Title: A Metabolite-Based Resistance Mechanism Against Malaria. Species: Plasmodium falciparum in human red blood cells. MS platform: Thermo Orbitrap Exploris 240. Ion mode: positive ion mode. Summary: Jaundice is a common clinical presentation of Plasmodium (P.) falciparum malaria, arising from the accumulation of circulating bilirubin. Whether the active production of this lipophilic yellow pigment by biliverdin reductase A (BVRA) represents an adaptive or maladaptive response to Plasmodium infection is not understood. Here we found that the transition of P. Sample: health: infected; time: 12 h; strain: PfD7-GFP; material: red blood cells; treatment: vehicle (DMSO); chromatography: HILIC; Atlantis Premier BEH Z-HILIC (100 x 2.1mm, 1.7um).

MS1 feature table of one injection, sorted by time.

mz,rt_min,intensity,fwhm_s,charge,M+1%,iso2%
892.5872,14.89,8.3e4,8,-,-,-
847.7145,14.89,6.3e4,7,-,-,-
838.3310,14.90,1.1e5,15,-,-,-
758.3995,14.90,9.3e4,16,-,-,-
890.2923,14.90,9.1e4,15,-,-,-
759.2003,14.92,2.1e5,4,-,-,-
882.4084,14.92,1.6e5,7,-,-,-
846.9405,14.92,1.6e5,6,1,53,-
798.5787,14.92,1.5e5,11,-,-,-
894.2895,14.92,1.2e5,29,-,-,-
794.0518,14.92,1.1e5,6,-,-,-
843.1652,14.92,1.1e5,10,-,-,-
850.5042,14.92,1.0e5,4,-,-,-
846.4411,14.92,7.6e4,10,-,-,-
779.5174,14.94,2.9e5,13,-,-,-
793.9443,14.94,1.9e5,6,-,-,-
839.7211,14.94,1.8e5,18,-,-,-
688.5929,14.94,1.8e5,15,-,-,-
896.6427,14.94,1.6e5,28,-,-,-
839.4417,14.94,1.5e5,29,-,-,-
805.7397,14.94,1.5e5,20,-,-,-
723.1923,14.94,1.4e5,6,-,-,-
802.3137,14.94,1.1e5,13,-,-,-
893.7027,14.94,1.1e5,14,-,-,-
794.6304,14.94,1.0e5,7,-,-,-
845.2203,14.94,8.5e4,8,3,121,-
850.6138,14.94,7.1e4,7,-,-,-
143.9965,14.94,6.3e4,12,-,-,-
892.2337,14.95,2.6e5,12,-,-,-
889.5272,14.95,1.7e5,11,-,-,-
892.1751,14.95,1.5e5,20,-,-,-
850.4484,14.95,1.5e5,10,-,-,-
882.5199,14.95,1.4e5,14,-,-,-
779.3351,14.95,1.2e5,17,-,-,-
893.5864,14.95,1.1e5,17,-,-,-
888.4670,14.95,1.0e5,35,-,-,-
813.3209,14.95,9.3e4,12,-,-,-
389.1313,14.95,9.3e4,17,-,-,-
893.7596,14.95,8.5e4,11,-,-,-
794.5774,14.97,2.2e5,7,-,-,-
798.3160,14.97,1.8e5,19,-,-,-
891.4667,14.97,1.7e5,4,-,-,-
799.8402,14.97,1.5e5,19,-,-,-
893.9355,14.97,1.4e5,22,-,-,-
889.0567,14.97,1.3e5,22,-,-,-
844.9425,14.97,1.3e5,15,-,-,-
793.1028,14.97,1.2e5,6,-,-,-
688.5469,14.97,1.2e5,11,-,-,-
840.7772,14.97,1.0e5,7,-,-,-
839.6103,14.97,9.9e4,6,-,-,-
721.5736,14.97,7.9e4,9,-,-,-
167.0124,14.98,4.1e5,216,-,-,-
395.1224,14.98,1.8e5,7,-,-,-
837.6076,14.98,1.4e5,10,-,-,-
802.2602,14.98,1.3e5,6,-,-,-
896.7603,14.98,1.2e5,13,-,-,-
849.2196,14.98,9.2e4,12,-,-,-
843.0539,14.98,8.1e4,11,-,-,-
758.4503,15.00,1.8e5,8,-,-,-
887.4090,15.00,1.3e5,18,-,-,-
836.4385,15.00,1.2e5,9,-,-,-
802.2057,15.00,1.2e5,15,-,-,-
839.7762,15.00,8.9e4,20,-,-,-
845.6052,15.00,6.6e4,12,-,-,-
887.1753,15.01,1.8e5,6,-,-,-
799.8914,15.01,1.3e5,14,-,-,-
882.6333,15.01,1.3e5,10,-,-,-
847.0513,15.01,1.2e5,11,-,-,-
887.8805,15.01,1.1e5,7,-,-,-
888.8803,15.01,1.1e5,30,-,-,-
802.4721,15.01,1.0e5,13,-,-,-
894.7014,15.01,9.1e4,6,-,-,-
837.9413,15.03,1.8e5,14,-,-,-
885.5209,15.03,1.3e5,13,-,-,-
896.2907,15.03,1.3e5,11,-,-,-
795.5257,15.03,1.3e5,9,-,-,-
798.9461,15.03,1.3e5,31,-,-,-
794.5248,15.03,1.2e5,16,-,-,-
888.7049,15.03,9.8e4,10,-,-,-
795.2603,15.03,8.6e4,9,-,-,-
839.5003,15.04,2.0e5,6,-,-,-
839.1101,15.04,1.8e5,6,-,-,-
894.4678,15.04,1.5e5,6,-,-,-
838.3311,15.04,1.4e5,7,1,74,-
892.8182,15.04,1.4e5,14,-,-,-
857.8688,15.04,1.3e5,21,-,-,-
688.4560,15.04,1.2e5,17,-,-,-
846.1639,15.04,8.4e4,16,-,-,-
802.4182,15.04,7.7e4,4,-,-,-
896.4085,15.06,2.3e5,5,-,-,-
793.8921,15.06,1.7e5,27,-,-,-
887.2308,15.06,1.6e5,12,-,-,-
758.3503,15.06,1.4e5,10,-,-,-
885.7428,15.06,1.4e5,12,-,-,-
889.1745,15.06,1.4e5,11,-,-,-
888.9954,15.06,1.1e5,5,-,-,-
849.9986,15.06,1.1e5,6,-,-,-
714.5580,15.06,1.1e5,8,-,-,-
896.8198,15.06,7.3e4,6,-,-,-
801.2076,15.06,6.9e4,6,-,-,-
882.6860,15.06,6.4e4,5,-,-,-
882.3534,15.07,1.2e5,7,-,-,-
798.6845,15.07,1.2e5,29,-,-,-
795.4196,15.07,1.1e5,6,-,-,-
758.6003,15.07,1.1e5,9,2,103,-
890.2910,15.07,9.9e4,7,-,-,-
799.9974,15.09,2.4e5,15,-,-,-
721.0966,15.09,2.4e5,6,-,-,-
794.1024,15.09,1.4e5,15,-,-,-
858.2258,15.09,1.1e5,13,-,-,-
754.9494,15.09,1.0e5,8,-,-,-
368.2190,15.09,7.1e4,31,-,-,-
844.3300,15.10,3.0e5,10,-,-,-
840.7216,15.10,1.9e5,14,-,-,-
797.7890,15.10,1.9e5,45,-,-,-
896.3491,15.10,1.3e5,15,-,-,-
758.0506,15.10,1.2e5,9,-,-,-
892.8791,15.12,2.1e5,16,-,-,-
842.9984,15.12,1.4e5,10,-,-,-
802.5755,15.12,1.4e5,14,1,55,-
794.2616,15.12,1.3e5,14,-,-,-
754.3474,15.12,1.1e5,22,-,-,-
887.5266,15.12,1.0e5,18,-,-,-
793.7352,15.12,8.7e4,7,-,-,-
798.6312,15.13,1.7e5,23,-,-,-
347.2282,15.13,1.4e5,12,-,-,-
805.4769,15.13,1.4e5,12,-,-,-
849.1092,15.13,9.9e4,13,-,-,-
892.3498,15.15,2.2e5,13,-,-,-
795.5780,15.15,1.6e5,15,1,79,-
882.4647,15.15,1.6e5,13,-,-,-
837.2740,15.15,1.5e5,25,-,-,-
893.7597,15.15,1.2e5,10,-,-,-
250.1772,15.15,8.9e4,48,-,-,-
846.1104,15.15,8.1e4,6,-,-,-
848.1074,15.15,7.4e4,8,-,-,-
319.0716,15.17,3.1e5,37,-,-,-
800.3668,15.17,1.6e5,9,1,74,-
758.2501,15.17,1.6e5,18,-,-,-
893.5288,15.17,1.3e5,6,-,-,-
69.0445,15.17,6.9e4,6,-,-,-
797.9463,15.18,2.5e5,9,-,-,-
721.5256,15.18,1.4e5,44,-,-,-
885.7977,15.18,1.2e5,12,-,-,-
128.0703,15.18,8.5e4,178,-,-,-
844.0535,15.20,1.7e5,8,-,-,-
756.9505,15.20,1.6e5,11,-,-,-
794.2078,15.20,1.5e5,46,-,-,-
799.6848,15.20,1.5e5,12,-,-,-
805.5284,15.20,1.4e5,11,-,-,-
837.8323,15.20,1.2e5,14,-,-,-
895.4651,15.20,1.2e5,7,-,-,-
839.6087,15.20,1.2e5,5,-,-,-
845.8282,15.20,1.1e5,9,-,-,-
887.8206,15.20,9.9e4,10,-,-,-
714.7250,15.20,9.6e4,8,-,-,-
801.9987,15.20,7.5e4,9,-,-,-
794.7881,15.21,3.4e5,10,-,-,-
796.1571,15.21,2.9e5,13,-,-,-
723.3828,15.21,2.0e5,8,-,-,-
794.1015,15.21,1.5e5,6,-,-,-
794.4202,15.21,1.5e5,6,-,-,-
839.2209,15.21,1.3e5,16,-,-,-
802.2612,15.21,1.2e5,6,-,-,-
758.7003,15.21,1.0e5,4,-,-,-
88.5503,15.21,7.3e4,6,-,-,-
796.3682,15.23,3.0e5,24,-,-,-
892.9383,15.23,2.5e5,17,-,-,-
842.9437,15.23,2.1e5,16,-,-,-
888.4068,15.23,1.9e5,6,-,-,-
846.8857,15.23,1.8e5,40,-,-,-
795.9987,15.23,1.4e5,27,-,-,-
805.4224,15.23,1.4e5,7,-,-,-
837.0505,15.23,1.3e5,11,-,-,-
887.1132,15.23,1.1e5,10,-,-,-
838.3849,15.23,1.1e5,6,-,-,-
842.8312,15.24,2.0e5,9,-,-,-
887.9973,15.24,1.7e5,10,-,-,-
797.6836,15.24,1.5e5,12,-,-,-
795.1041,15.24,1.4e5,14,-,-,-
845.8866,15.24,1.3e5,8,-,-,-
794.1567,15.24,1.2e5,12,-,-,-
885.4074,15.24,1.2e5,18,-,-,-
886.5238,15.24,1.1e5,16,-,-,-
844.9402,15.24,1.1e5,7,-,-,-
893.5837,15.24,1.0e5,6,-,-,-
796.0521,15.26,2.5e5,17,-,-,-
844.7744,15.26,2.3e5,7,1,53,-
798.4205,15.26,2.2e5,24,-,-,-
840.1090,15.26,2.1e5,16,-,-,-
890.2914,15.26,1.9e5,6,-,-,-
839.1090,15.26,1.6e5,6,-,-,-
802.3132,15.26,1.4e5,9,-,-,-
888.8203,15.26,1.2e5,11,-,-,-
850.5586,15.26,1.2e5,6,-,-,-
714.6421,15.26,9.0e4,6,-,-,-
352.2451,15.26,7.7e4,45,-,-,-
405.0085,15.27,3.4e5,9,-,-,-
799.8916,15.27,2.1e5,10,-,-,-
805.6872,15.27,1.5e5,21,-,-,-
